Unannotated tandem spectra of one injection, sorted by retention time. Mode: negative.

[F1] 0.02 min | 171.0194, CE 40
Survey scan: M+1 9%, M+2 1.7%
82.9923 | 1
92.9941 | 3
102.9986 | 1
103.0812 | 1
104.9942 | 2
111.9606 | 1
127.0751 | 1
130.9935 | 1
142.9914 | 2
171.0190 | 100

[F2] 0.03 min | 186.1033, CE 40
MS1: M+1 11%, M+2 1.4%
92.9938 | 2
99.9243 | 9
115.9194 | 3
116.1129 | 2
125.0954 | 2
142.8972 | 3
145.0760 | 6
158.8917 | 3
170.0712 | 21
186.1029 | 100

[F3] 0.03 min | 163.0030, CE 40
68.9471 | 44
91.0174 | 42
92.9944 | 100
116.9193 | 70
116.9269 | 25
118.9912 | 99
119.0122 | 30
119.0490 | 27
142.9915 | 47
163.0025 | 80

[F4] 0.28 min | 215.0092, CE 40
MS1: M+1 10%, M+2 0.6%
144.0080 | 12
171.0193 | 2
172.0032 | 1
215.0095 | 100

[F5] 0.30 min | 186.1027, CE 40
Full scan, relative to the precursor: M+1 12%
69.9698 | 3
99.9243 | 9
100.9447 | 3
115.9191 | 5
142.8970 | 4
145.0759 | 5
158.8925 | 3
166.9923 | 2
170.0716 | 19
186.1028 | 100

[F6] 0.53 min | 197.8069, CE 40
160.8412 | 37
162.8381 | 100
197.8074 | 55

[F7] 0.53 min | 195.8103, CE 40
160.8411 | 100
195.8103 | 36

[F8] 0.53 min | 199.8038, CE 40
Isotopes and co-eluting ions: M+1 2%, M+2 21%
162.8382 | 100
164.8352 | 90
199.8044 | 77

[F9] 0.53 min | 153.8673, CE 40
118.8985 | 1
153.8676 | 100

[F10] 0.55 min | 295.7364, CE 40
59.2054 | 74
69.8142 | 67
74.7819 | 63
86.5227 | 76
116.9194 | 100
194.0119 | 74
209.0590 | 75

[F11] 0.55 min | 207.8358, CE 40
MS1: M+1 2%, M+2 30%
61.0060 | 33
124.0061 | 80
140.0033 | 100
155.9305 | 35

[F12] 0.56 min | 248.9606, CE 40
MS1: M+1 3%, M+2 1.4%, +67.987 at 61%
112.9842 | 100

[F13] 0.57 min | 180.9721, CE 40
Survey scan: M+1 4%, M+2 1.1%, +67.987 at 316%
68.9941 | 8
79.0173 | 7
80.9636 | 4
86.9850 | 3
107.0124 | 4
112.9842 | 100
125.0232 | 10
135.0074 | 15
153.0182 | 5

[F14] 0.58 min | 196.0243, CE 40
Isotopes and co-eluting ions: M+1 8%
79.0173 | 3
107.0124 | 4
125.0231 | 11
135.0076 | 31
153.0181 | 15
181.0008 | 100
196.0245 | 37

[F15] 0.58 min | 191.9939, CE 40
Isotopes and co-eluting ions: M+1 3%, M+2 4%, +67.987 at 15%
79.9557 | 12
90.9320 | 13
124.0061 | 100
148.8994 | 4
164.8948 | 4

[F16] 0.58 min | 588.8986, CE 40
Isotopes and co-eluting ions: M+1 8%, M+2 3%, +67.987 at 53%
112.9845 | 100
306.9056 | 63
354.1449 | 56
385.9898 | 61

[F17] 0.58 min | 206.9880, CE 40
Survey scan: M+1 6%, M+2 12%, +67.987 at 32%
75.0016 | 9
118.9916 | 26
131.0124 | 15
133.0166 | 28
139.0000 | 100
159.0075 | 17
161.0125 | 54
162.9819 | 29
164.8945 | 12
206.9883 | 18

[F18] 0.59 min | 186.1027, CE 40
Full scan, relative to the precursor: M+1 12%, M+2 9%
99.9245 | 21
114.0230 | 33
115.0194 | 21
130.0159 | 61
131.0118 | 16
132.0199 | 19
157.9990 | 35
158.0108 | 17
170.0712 | 25
186.1024 | 100

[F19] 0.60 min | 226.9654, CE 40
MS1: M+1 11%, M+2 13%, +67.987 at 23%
86.9922 | 5
102.9873 | 33
130.9823 | 100
158.9775 | 75

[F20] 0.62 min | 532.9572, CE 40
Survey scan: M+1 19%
59.2140 | 3
69.5920 | 8
87.7275 | 3
115.9193 | 100
158.9749 | 30
199.5409 | 4
422.5333 | 4
454.7642 | 4

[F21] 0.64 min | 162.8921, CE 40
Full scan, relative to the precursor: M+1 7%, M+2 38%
92.9943 | 2
104.9849 | 4
106.9890 | 2
116.9195 | 1
118.9248 | 4
118.9913 | 2
132.9798 | 3
134.9842 | 3
145.8893 | 2
162.8925 | 100

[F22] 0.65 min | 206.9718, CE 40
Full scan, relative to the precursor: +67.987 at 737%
68.9941 | 4
75.0017 | 28
92.9941 | 14
118.9918 | 69
162.8926 | 24
162.9819 | 100
164.8947 | 85
166.9921 | 5
177.8800 | 7
206.9720 | 22

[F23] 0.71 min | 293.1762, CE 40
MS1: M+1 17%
71.0123 | 9
177.0911 | 6
192.1148 | 9
205.1229 | 10
207.1385 | 8
220.1468 | 67
221.1545 | 100
235.1342 | 7
236.1056 | 90
293.1760 | 11

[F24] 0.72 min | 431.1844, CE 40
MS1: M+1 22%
78.9575 | 26
116.9272 | 16
148.9995 | 36
205.1600 | 31
240.9897 | 17
355.1683 | 100
380.0324 | 15
385.1799 | 64
429.4480 | 17
431.1865 | 39

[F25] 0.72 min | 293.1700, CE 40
71.0123 | 9
127.0752 | 3
177.0911 | 6
192.1149 | 8
205.1229 | 8
207.1386 | 6
220.1468 | 63
221.1545 | 100
235.1342 | 5
236.1056 | 88

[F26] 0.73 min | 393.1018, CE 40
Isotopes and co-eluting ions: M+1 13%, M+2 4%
99.9243 | 100
115.9193 | 15
116.9272 | 31
171.9460 | 22
320.0723 | 4
393.1025 | 57

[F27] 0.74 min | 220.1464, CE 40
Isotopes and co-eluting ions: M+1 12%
98.9473 | 1
99.9241 | 2
148.0518 | 10
204.1155 | 1
205.1229 | 28
215.8458 | 8
220.1466 | 100

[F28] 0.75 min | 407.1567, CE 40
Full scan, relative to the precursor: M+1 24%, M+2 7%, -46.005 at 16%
116.9269 | 7
190.0993 | 15
220.1462 | 29
250.0696 | 16
276.0853 | 17
304.0803 | 100
305.3544 | 6
307.1405 | 11
321.1200 | 26
361.1520 | 70

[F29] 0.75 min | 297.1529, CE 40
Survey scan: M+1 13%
62.9625 | 2
68.9940 | 4
125.8907 | 2
183.0113 | 47
184.0187 | 3
197.0267 | 2
216.0099 | 3
228.9888 | 2
256.9836 | 3
297.1528 | 100

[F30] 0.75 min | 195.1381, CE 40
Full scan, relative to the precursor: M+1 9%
61.9868 | 3
92.9275 | 10
111.0802 | 3
118.9229 | 4
130.9913 | 16
167.1430 | 6
176.8947 | 3
178.8574 | 3
179.1066 | 5
195.1384 | 100

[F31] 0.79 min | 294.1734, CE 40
71.0123 | 9
193.1184 | 7
206.1266 | 7
208.1419 | 7
220.1469 | 14
221.1508 | 76
222.1579 | 100
236.1055 | 26
236.1371 | 6
237.1090 | 83

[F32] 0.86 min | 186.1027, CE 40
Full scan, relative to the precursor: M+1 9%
99.9243 | 20
100.9247 | 3
101.9224 | 2
115.9194 | 8
142.8867 | 2
142.8973 | 6
145.0754 | 4
158.8923 | 5
170.0712 | 21
186.1029 | 100

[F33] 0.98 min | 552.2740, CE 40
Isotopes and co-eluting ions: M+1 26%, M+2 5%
59.0122 | 9
78.9574 | 36
140.0105 | 7
152.9937 | 4
168.0423 | 4
224.0687 | 4
229.1957 | 6
242.0802 | 7
283.2430 | 38
327.2332 | 100

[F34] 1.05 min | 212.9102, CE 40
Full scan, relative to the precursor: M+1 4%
68.9941 | 6
112.9839 | 4
116.9944 | 6
118.9229 | 100
144.9897 | 3
164.9955 | 4
173.0016 | 3
192.9901 | 11
212.9104 | 25

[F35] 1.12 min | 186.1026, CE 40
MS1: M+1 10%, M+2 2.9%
58.9732 | 2
70.0717 | 2
99.9243 | 19
115.9189 | 8
142.8970 | 4
145.0752 | 5
158.8916 | 3
170.0714 | 20
186.1028 | 100

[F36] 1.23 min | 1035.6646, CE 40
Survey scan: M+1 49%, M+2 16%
78.9574 | 16
224.0697 | 7
255.2331 | 92
480.3097 | 100
540.3290 | 10

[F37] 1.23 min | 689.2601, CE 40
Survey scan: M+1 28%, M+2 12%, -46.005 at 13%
78.9575 | 33
90.9220 | 35
90.9320 | 71
91.9298 | 70
107.9247 | 22
146.9224 | 17
149.9356 | 100
192.9271 | 22
193.9261 | 56
583.2331 | 36

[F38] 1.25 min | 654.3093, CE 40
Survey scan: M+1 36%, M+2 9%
102.9871 | 7
115.9193 | 100
116.9268 | 4
130.9823 | 13
158.9749 | 38

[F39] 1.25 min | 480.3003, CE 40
78.9575 | 16
224.0692 | 7
255.2332 | 100

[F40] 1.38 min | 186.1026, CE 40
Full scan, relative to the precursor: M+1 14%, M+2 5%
99.9243 | 13
100.9243 | 4
115.9190 | 8
116.9942 | 4
127.8883 | 4
142.8976 | 3
145.0760 | 5
158.8925 | 4
170.0713 | 17
186.1029 | 100

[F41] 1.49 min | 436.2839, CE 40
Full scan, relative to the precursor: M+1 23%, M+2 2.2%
78.9574 | 94
140.0105 | 25
196.0372 | 24
239.2378 | 27
375.2331 | 4
436.2836 | 100

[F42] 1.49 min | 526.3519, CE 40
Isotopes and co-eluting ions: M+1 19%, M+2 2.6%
51.9118 | 3
78.9574 | 76
133.0846 | 3
168.0418 | 16
377.2473 | 13
411.8319 | 4
424.8213 | 3
466.3306 | 100
475.1192 | 3

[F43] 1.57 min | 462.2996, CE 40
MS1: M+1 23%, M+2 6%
78.9575 | 97
140.0106 | 30
196.0372 | 25
265.2545 | 13
441.9470 | 3
462.2995 | 100

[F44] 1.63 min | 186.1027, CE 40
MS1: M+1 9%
99.9242 | 16
115.9194 | 11
120.0646 | 2
130.0070 | 2
142.8974 | 3
145.0763 | 3
158.8924 | 4
167.2056 | 2
170.0713 | 19
186.1028 | 100

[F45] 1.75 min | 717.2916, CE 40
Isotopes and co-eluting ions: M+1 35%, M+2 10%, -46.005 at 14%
78.9575 | 28
90.9219 | 35
90.9319 | 52
91.9299 | 70
93.9456 | 18
107.9250 | 21
109.9405 | 17
149.9359 | 100
193.9266 | 43
611.2678 | 22

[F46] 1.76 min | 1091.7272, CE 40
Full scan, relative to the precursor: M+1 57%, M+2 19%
78.9574 | 14
168.0419 | 3
224.0689 | 9
283.2639 | 82
508.3410 | 100
568.3634 | 8

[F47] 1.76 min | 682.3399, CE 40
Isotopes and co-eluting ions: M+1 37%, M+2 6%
115.9193 | 100
130.9819 | 4
158.9748 | 39

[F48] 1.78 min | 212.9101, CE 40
68.9942 | 7
116.9943 | 5
118.9228 | 100
144.9897 | 5
152.9951 | 4
164.9961 | 5
172.9853 | 4
173.0009 | 5
192.9905 | 15
212.9105 | 20

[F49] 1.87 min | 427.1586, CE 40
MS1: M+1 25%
99.9243 | 92
115.9193 | 100
116.9271 | 39
131.9141 | 4
409.1475 | 5
423.1279 | 4
427.1595 | 18

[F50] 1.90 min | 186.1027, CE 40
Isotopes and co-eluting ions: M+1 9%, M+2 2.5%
99.9242 | 12
100.9244 | 3
115.9192 | 10
116.9942 | 3
142.8971 | 3
145.0758 | 6
158.8922 | 4
166.9925 | 3
170.0712 | 19
186.1029 | 100

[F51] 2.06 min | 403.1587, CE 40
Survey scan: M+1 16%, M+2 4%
99.9243 | 100
115.9194 | 48
116.9271 | 59
212.9855 | 4
399.1277 | 3
403.1602 | 27

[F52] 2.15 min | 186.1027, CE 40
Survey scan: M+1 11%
69.9902 | 2
70.0710 | 3
99.9242 | 10
111.8931 | 2
115.9190 | 7
116.9945 | 2
142.8970 | 3
145.0759 | 3
170.0717 | 18
186.1029 | 100

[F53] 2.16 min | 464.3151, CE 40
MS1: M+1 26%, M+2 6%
78.9575 | 100
121.9995 | 3
140.0107 | 27
196.0370 | 28
267.2691 | 23
464.3149 | 100

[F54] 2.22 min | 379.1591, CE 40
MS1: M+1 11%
99.9243 | 68
115.9193 | 38
116.9272 | 100
242.9899 | 3
318.9819 | 4
338.9886 | 4
379.1592 | 70

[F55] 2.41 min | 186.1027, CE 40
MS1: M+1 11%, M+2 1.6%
70.0680 | 2
99.9241 | 7
115.9193 | 8
116.9943 | 2
125.0965 | 2
142.8970 | 3
145.0759 | 5
170.0714 | 20
186.1029 | 100

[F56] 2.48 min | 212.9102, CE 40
68.9941 | 4
112.9843 | 5
118.9229 | 100
144.9898 | 3
164.9957 | 4
172.9847 | 3
192.9899 | 6
212.9103 | 21

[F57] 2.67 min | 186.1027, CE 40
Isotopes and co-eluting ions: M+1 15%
70.0677 | 3
99.9245 | 11
115.9191 | 11
116.9942 | 3
127.8879 | 3
142.8972 | 2
145.0759 | 7
158.8919 | 4
170.0717 | 20
186.1029 | 100

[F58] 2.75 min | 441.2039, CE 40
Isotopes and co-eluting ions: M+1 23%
227.9171 | 1
254.1550 | 12
278.1184 | 2
280.1713 | 1
294.1500 | 4
333.1744 | 1
345.9567 | 1
348.1976 | 4
384.1320 | 4
441.2035 | 100

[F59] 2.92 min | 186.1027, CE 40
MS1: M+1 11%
92.9944 | 2
99.9243 | 3
115.9193 | 10
116.9942 | 4
125.0953 | 3
127.8878 | 4
145.0756 | 5
166.9908 | 4
170.0716 | 20
186.1027 | 100

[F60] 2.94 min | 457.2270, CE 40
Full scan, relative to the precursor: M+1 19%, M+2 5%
99.9242 | 5
115.9193 | 100
116.9272 | 7
172.9538 | 5
457.2270 | 5

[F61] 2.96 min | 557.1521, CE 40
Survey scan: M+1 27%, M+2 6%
99.9243 | 56
116.9273 | 5
199.8505 | 5
200.8582 | 100

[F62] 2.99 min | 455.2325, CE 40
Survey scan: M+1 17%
97.9299 | 6
113.9249 | 100
114.9325 | 7
115.9193 | 5
170.9592 | 4
455.2354 | 7

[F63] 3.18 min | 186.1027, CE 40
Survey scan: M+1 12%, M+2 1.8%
69.9770 | 2
97.9296 | 2
99.9244 | 10
115.9194 | 15
116.9946 | 3
142.8978 | 3
145.0762 | 6
158.8924 | 2
170.0716 | 16
186.1029 | 100

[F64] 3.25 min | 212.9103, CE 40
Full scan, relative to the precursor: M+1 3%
68.9942 | 5
112.9846 | 3
116.9944 | 3
118.9229 | 100
164.9959 | 4
192.9903 | 9
212.9106 | 25

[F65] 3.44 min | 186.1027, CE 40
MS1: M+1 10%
99.9246 | 11
100.9447 | 2
115.9192 | 16
127.8883 | 2
142.8969 | 3
145.0758 | 7
170.0711 | 20
186.1029 | 100

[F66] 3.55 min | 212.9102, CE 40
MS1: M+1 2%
68.9941 | 4
112.9841 | 4
118.9229 | 100
144.9891 | 4
164.9959 | 3
192.9905 | 6
212.9105 | 22

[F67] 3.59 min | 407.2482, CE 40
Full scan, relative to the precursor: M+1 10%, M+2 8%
121.0314 | 4
147.0837 | 6
319.1231 | 3
363.1862 | 100
407.2486 | 6

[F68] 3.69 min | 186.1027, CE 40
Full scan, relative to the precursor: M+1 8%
61.9866 | 2
99.9244 | 12
100.9243 | 2
100.9446 | 2
115.9192 | 17
116.9942 | 2
142.8970 | 5
145.0762 | 5
170.0712 | 18
186.1028 | 100

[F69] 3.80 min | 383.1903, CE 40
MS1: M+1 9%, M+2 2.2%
99.9243 | 53
115.9194 | 33
116.9272 | 100
238.9941 | 3
383.1909 | 90

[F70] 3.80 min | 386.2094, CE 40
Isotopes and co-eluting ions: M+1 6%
99.9244 | 61
100.9241 | 3
115.9194 | 36
116.9272 | 99
220.1715 | 3
374.2120 | 3
386.2099 | 100

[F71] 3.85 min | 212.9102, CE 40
68.9942 | 5
112.9840 | 3
116.9942 | 3
118.9229 | 100
144.9895 | 4
164.9954 | 4
173.0007 | 3
192.9893 | 9
212.9106 | 22

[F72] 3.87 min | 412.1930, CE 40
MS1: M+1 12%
99.9243 | 100
115.9194 | 60
116.9270 | 63
152.1317 | 9
283.2645 | 29
353.2950 | 9
386.2147 | 16

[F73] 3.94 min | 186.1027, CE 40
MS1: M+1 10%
61.9867 | 3
70.0696 | 2
99.9244 | 13
115.9197 | 16
116.9948 | 3
142.8965 | 3
145.0758 | 4
158.8915 | 3
170.0711 | 17
186.1029 | 100

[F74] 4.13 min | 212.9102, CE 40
68.9941 | 5
112.9842 | 3
116.9944 | 4
118.9229 | 100
144.9896 | 3
164.9956 | 3
192.9905 | 9
212.9104 | 27

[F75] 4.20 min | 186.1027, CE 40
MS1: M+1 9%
61.9868 | 3
92.9941 | 3
99.9242 | 13
100.9445 | 2
115.9194 | 14
145.0756 | 6
158.8916 | 4
162.9501 | 2
170.0715 | 19
186.1028 | 100

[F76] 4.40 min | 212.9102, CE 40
68.9941 | 4
112.9839 | 5
118.9229 | 100
144.9894 | 3
192.9903 | 7
212.9106 | 25

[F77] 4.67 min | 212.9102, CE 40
68.9941 | 5
112.9841 | 5
118.9228 | 100
164.9955 | 4
192.9899 | 10
212.9105 | 23

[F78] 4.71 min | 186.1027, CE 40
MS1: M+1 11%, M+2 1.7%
99.9243 | 13
101.9227 | 3
115.9195 | 20
116.9947 | 3
127.8879 | 4
142.8963 | 4
145.0758 | 6
158.8917 | 3
170.0712 | 18
186.1029 | 100

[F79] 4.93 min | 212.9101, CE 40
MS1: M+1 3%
68.9940 | 4
112.9842 | 5
116.9944 | 4
118.9228 | 100
144.9894 | 4
164.9958 | 4
192.9896 | 8
212.9102 | 25

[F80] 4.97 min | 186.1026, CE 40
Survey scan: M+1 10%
99.9243 | 14
101.9223 | 3
115.9194 | 16
116.9940 | 3
127.8882 | 3
142.8973 | 3
145.0761 | 4
158.8920 | 4
170.0714 | 18
186.1029 | 100

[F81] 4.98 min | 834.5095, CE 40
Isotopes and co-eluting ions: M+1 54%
59.0122 | 11
78.9575 | 23
120.8621 | 6
213.8954 | 6
218.2772 | 6
224.1638 | 8
283.2431 | 29
327.2335 | 100
524.2797 | 7
834.5108 | 9

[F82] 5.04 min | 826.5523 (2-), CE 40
277.2171 | 14
278.2207 | 15
279.2325 | 48
280.2364 | 47
281.2392 | 16
765.5237 | 8
766.5323 | 100

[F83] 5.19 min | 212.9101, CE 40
68.9941 | 5
112.9843 | 4
116.9943 | 4
118.9229 | 100
144.9895 | 5
164.9960 | 4
173.0013 | 4
192.9900 | 10
212.9104 | 25

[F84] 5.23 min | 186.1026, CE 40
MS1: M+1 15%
92.9942 | 3
99.9243 | 12
115.9196 | 11
116.9942 | 5
142.8970 | 3
145.0760 | 5
158.8921 | 4
166.9919 | 4
170.0712 | 18
186.1029 | 100

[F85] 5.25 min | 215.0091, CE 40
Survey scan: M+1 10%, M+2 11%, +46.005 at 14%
115.9193 | 3
116.9942 | 5
126.9989 | 2
128.9941 | 4
144.0079 | 11
166.9915 | 9
175.0009 | 2
194.9870 | 7
195.0065 | 4
215.0100 | 100

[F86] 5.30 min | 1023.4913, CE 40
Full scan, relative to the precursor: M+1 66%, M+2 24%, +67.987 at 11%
89.9243 | 19
90.9222 | 53
90.9319 | 84
91.9299 | 94
93.9454 | 19
107.9248 | 33
109.9406 | 19
149.9357 | 100
192.9287 | 21
193.9259 | 63

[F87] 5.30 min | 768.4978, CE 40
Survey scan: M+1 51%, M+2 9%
59.0123 | 12
78.9575 | 45
140.0107 | 20
192.1545 | 11
283.2434 | 38
301.3479 | 13
326.2028 | 12
327.2332 | 100
458.2638 | 15
768.5035 | 26

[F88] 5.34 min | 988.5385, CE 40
99.9241 | 3
115.9193 | 100
158.9745 | 31

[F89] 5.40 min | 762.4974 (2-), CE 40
140.0104 | 12
253.2174 | 34
254.2204 | 30
255.2234 | 10
283.2418 | 13
284.2462 | 11
327.2331 | 46
328.2366 | 31
329.2402 | 20
762.5032 | 100

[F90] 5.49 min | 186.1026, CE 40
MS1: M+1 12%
92.9944 | 3
97.9299 | 2
115.9189 | 2
116.9941 | 5
127.8879 | 2
142.8968 | 3
145.0761 | 4
158.8919 | 5
170.0715 | 19
186.1029 | 100

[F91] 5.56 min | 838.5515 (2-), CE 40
241.2175 | 18
242.2210 | 17
243.2235 | 5
284.2458 | 3
327.2325 | 12
328.2363 | 17
329.2399 | 8
776.5256 | 3
777.5309 | 7
778.5321 | 100

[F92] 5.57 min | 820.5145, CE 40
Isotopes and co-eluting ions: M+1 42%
78.9573 | 31
255.2333 | 64
268.8277 | 10
283.2425 | 19
327.2343 | 100
350.9033 | 12
554.2347 | 12
628.7516 | 12
697.3675 | 12
820.5182 | 68

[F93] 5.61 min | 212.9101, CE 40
68.9941 | 5
112.9844 | 3
116.9946 | 4
118.9229 | 100
144.9893 | 6
152.9946 | 5
164.9959 | 6
173.0018 | 3
192.9899 | 13
212.9106 | 22

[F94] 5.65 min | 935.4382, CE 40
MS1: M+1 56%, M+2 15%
78.9575 | 100
155.9019 | 6
196.0373 | 14
270.9670 | 10
279.2323 | 9
280.2362 | 6
535.2112 | 7
579.2018 | 31
627.2043 | 10
843.4248 | 13

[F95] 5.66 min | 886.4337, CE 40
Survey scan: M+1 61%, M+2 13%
78.9575 | 100
99.9244 | 32
115.9195 | 23
179.8914 | 21
196.8943 | 39
279.2341 | 28
542.1985 | 20
826.3901 | 12
868.4249 | 19
886.4246 | 39

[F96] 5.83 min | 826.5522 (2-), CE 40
255.2330 | 21
256.2370 | 17
257.2354 | 5
279.2319 | 7
301.2159 | 15
302.2203 | 17
303.2237 | 8
764.5291 | 3
765.5281 | 6
766.5320 | 100

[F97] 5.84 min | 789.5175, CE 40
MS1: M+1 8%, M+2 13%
68.9443 | 78
78.9577 | 72
279.2320 | 68
280.2352 | 100
281.2387 | 53
284.2473 | 46
327.2332 | 52
328.2376 | 99
329.2411 | 90
789.5234 | 70

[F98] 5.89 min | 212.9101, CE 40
68.9941 | 5
112.9840 | 5
116.9944 | 3
118.9229 | 100
144.9895 | 5
164.9959 | 6
172.9845 | 5
173.0013 | 5
192.9902 | 15
212.9104 | 26

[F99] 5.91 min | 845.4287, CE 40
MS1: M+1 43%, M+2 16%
78.9575 | 75
99.9240 | 9
115.9191 | 39
116.9269 | 12
152.9950 | 15
179.8910 | 22
180.8984 | 9
196.8942 | 27
255.2333 | 13
845.4294 | 100

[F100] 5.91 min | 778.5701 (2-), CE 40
115.9189 | 7
225.2223 | 11
326.2704 | 17
546.6971 | 6
570.5111 | 5
600.8436 | 5
732.5645 | 100
913.6306 | 6
1262.2133 | 6
1452.1465 | 5

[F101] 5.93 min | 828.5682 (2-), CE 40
168.0417 | 3
279.2326 | 60
280.2361 | 59
281.2396 | 21
767.5462 | 7
768.5475 | 100

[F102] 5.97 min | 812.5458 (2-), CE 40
224.0690 | 4
241.2171 | 38
259.2430 | 4
303.2323 | 66
329.2485 | 5
466.2938 | 4
752.5251 | 100

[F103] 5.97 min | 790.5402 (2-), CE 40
239.2375 | 13
279.2327 | 15
283.2422 | 11
301.2175 | 7
303.2332 | 20
327.2325 | 38
375.2314 | 14
480.3127 | 8
703.4761 | 17
790.5393 | 100

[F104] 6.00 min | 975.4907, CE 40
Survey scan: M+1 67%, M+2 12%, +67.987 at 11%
89.9242 | 14
90.9221 | 46
90.9320 | 80
91.9300 | 87
93.9453 | 16
107.9249 | 32
109.9408 | 22
149.9357 | 100
192.9285 | 16
193.9258 | 63

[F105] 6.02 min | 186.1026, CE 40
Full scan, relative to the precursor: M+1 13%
97.9297 | 2
99.9238 | 3
115.9194 | 2
116.9946 | 6
142.8965 | 4
145.0759 | 7
158.8927 | 2
166.9911 | 3
170.0715 | 21
186.1028 | 100

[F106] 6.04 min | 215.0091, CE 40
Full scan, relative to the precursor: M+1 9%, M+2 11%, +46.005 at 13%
116.9945 | 8
126.9986 | 2
128.9941 | 4
144.0079 | 12
147.0053 | 3
166.9922 | 8
175.0005 | 3
194.9868 | 11
195.0066 | 4
215.0100 | 100

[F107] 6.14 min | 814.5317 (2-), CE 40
283.2436 | 15
284.2476 | 10
305.2492 | 22
306.2516 | 24
327.2321 | 32
328.2368 | 24
329.2404 | 15
504.3033 | 10
754.5352 | 17
814.5337 | 100

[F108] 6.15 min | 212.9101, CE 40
68.9941 | 4
112.9842 | 4
116.9945 | 5
118.9229 | 100
144.9895 | 4
164.9962 | 4
173.0021 | 3
192.9900 | 14
193.0078 | 3
212.9104 | 22

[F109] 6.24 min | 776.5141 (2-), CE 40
140.0104 | 13
267.2329 | 37
268.2375 | 26
283.2434 | 16
284.2457 | 8
327.2330 | 51
328.2372 | 31
329.2413 | 17
466.2895 | 10
776.5183 | 100

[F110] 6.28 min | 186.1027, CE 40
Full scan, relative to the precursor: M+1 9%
97.9298 | 6
99.9242 | 8
115.9193 | 10
116.9949 | 3
127.8881 | 10
142.8973 | 5
145.0752 | 5
158.8922 | 5
170.0714 | 21
186.1029 | 100

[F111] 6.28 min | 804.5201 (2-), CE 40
122.9830 | 2
198.0153 | 2
239.2379 | 3
283.2426 | 11
327.2328 | 36
375.2342 | 2
476.2821 | 2
494.2884 | 4
772.4954 | 4
804.5205 | 100

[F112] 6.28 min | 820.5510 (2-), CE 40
116.9268 | 8
224.0680 | 4
255.2342 | 5
269.2480 | 7
283.2431 | 12
327.2329 | 58
450.2996 | 12
705.5531 | 4
733.4944 | 4
760.5309 | 100

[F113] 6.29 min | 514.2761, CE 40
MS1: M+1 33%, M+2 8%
99.9243 | 100
115.9193 | 39
116.9272 | 71
145.9304 | 7
485.2739 | 11
514.2759 | 32

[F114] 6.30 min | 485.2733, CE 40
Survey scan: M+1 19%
99.9242 | 10
115.9193 | 100
116.9271 | 100
485.2727 | 17

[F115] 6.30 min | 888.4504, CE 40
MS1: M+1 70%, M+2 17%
78.9575 | 100
99.9245 | 23
115.9195 | 17
152.9948 | 12
179.8911 | 20
196.8941 | 39
279.2332 | 25
828.4064 | 16
870.4487 | 18
888.4506 | 49

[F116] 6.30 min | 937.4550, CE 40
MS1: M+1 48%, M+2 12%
78.9575 | 100
140.0105 | 6
196.0381 | 14
270.9669 | 11
279.2340 | 8
535.2162 | 10
551.2104 | 7
579.2001 | 33
629.2198 | 11
845.4425 | 17

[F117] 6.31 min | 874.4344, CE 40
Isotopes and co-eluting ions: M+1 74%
78.9575 | 100
99.9241 | 19
179.8911 | 21
196.8937 | 43
267.2331 | 23
279.2330 | 17
327.2341 | 25
814.3953 | 18
814.5458 | 21
874.4412 | 37

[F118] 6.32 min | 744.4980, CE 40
59.0123 | 7
78.9574 | 32
140.0106 | 8
196.0388 | 4
229.1966 | 7
283.2428 | 32
327.2336 | 100
416.2583 | 9
434.2688 | 23
744.4938 | 23

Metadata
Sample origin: Mus musculus
Instrument: Thermo Q Exactive Plus Orbitrap
Study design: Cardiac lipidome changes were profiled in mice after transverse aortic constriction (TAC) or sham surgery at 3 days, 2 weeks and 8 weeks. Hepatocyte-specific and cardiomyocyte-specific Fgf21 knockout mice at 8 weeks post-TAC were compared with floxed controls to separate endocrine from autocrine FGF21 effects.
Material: heart
Genotype: Fgf21 floxed control (wild type)
Method: negative ion mode, reversed phase C18
Treatment: transverse aortic constriction
Time: 2 weeks post-surgery
Dataset: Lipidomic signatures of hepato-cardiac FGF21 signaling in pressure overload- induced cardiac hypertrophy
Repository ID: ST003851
